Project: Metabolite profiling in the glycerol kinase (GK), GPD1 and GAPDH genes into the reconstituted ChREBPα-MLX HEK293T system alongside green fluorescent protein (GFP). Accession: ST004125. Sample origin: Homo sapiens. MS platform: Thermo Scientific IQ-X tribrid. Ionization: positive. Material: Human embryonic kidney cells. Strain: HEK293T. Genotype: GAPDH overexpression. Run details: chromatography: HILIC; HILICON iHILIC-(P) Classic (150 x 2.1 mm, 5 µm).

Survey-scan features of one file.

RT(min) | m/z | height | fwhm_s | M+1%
3.60 | 298.140 | 3.5e4 | 58 | -
3.60 | 237.196 | 3.4e4 | 67 | -
3.63 | 232.136 | 2.6e5 | 13 | 13
3.63 | 171.080 | 8.6e4 | 16 | -
3.63 | 159.077 | 6.2e4 | 70 | -
3.63 | 361.214 | 3.5e4 | 9 | -
3.65 | 104.107 | 5.0e5 | 9 | -
3.65 | 83.060 | 3.4e5 | 6 | -
3.65 | 231.139 | 6.3e4 | 10 | -
3.65 | 160.114 | 3.9e4 | 9 | -
3.67 | 223.027 | 7.8e4 | 9 | -
3.67 | 295.048 | 7.7e4 | 9 | -
3.67 | 427.037 | 7.4e4 | 6 | -
3.67 | 151.006 | 5.7e4 | 9 | -
3.67 | 116.107 | 4.6e4 | 12 | -
3.70 | 86.096 | 3.5e5 | 13 | 6
3.70 | 87.055 | 7.3e4 | 16 | -
3.72 | 377.146 | 2.9e5 | 17 | 17
3.72 | 245.158 | 2.2e5 | 16 | -
3.72 | 134.112 | 8.3e4 | 9 | -
3.72 | 266.139 | 6.5e4 | 22 | -
3.72 | 248.995 | 3.6e4 | 22 | -
3.72 | 204.143 | 3.3e4 | 52 | -
3.75 | 104.107 | 5.7e5 | 10 | 7
3.75 | 125.071 | 2.7e5 | 33 | 7
3.75 | 257.114 | 2.0e5 | 12 | -
3.75 | 209.129 | 1.3e5 | 13 | -
3.75 | 245.150 | 5.3e4 | 29 | -
3.75 | 117.066 | 4.0e4 | 139 | -
3.75 | 252.025 | 4.0e4 | 19 | -
3.75 | 402.188 | 3.6e4 | 9 | -
3.77 | 112.051 | 5.9e5 | 6 | 9
3.80 | 306.077 | 5.9e4 | 23 | -
3.82 | 219.080 | 1.4e5 | 17 | -
3.82 | 205.029 | 1.4e5 | 6 | -
3.82 | 100.039 | 4.2e4 | 16 | -
3.84 | 182.103 | 6.0e5 | 13 | 8
3.84 | 187.058 | 3.7e5 | 12 | -
3.84 | 306.149 | 3.1e5 | 6 | -
3.84 | 128.071 | 3.1e5 | 64 | -
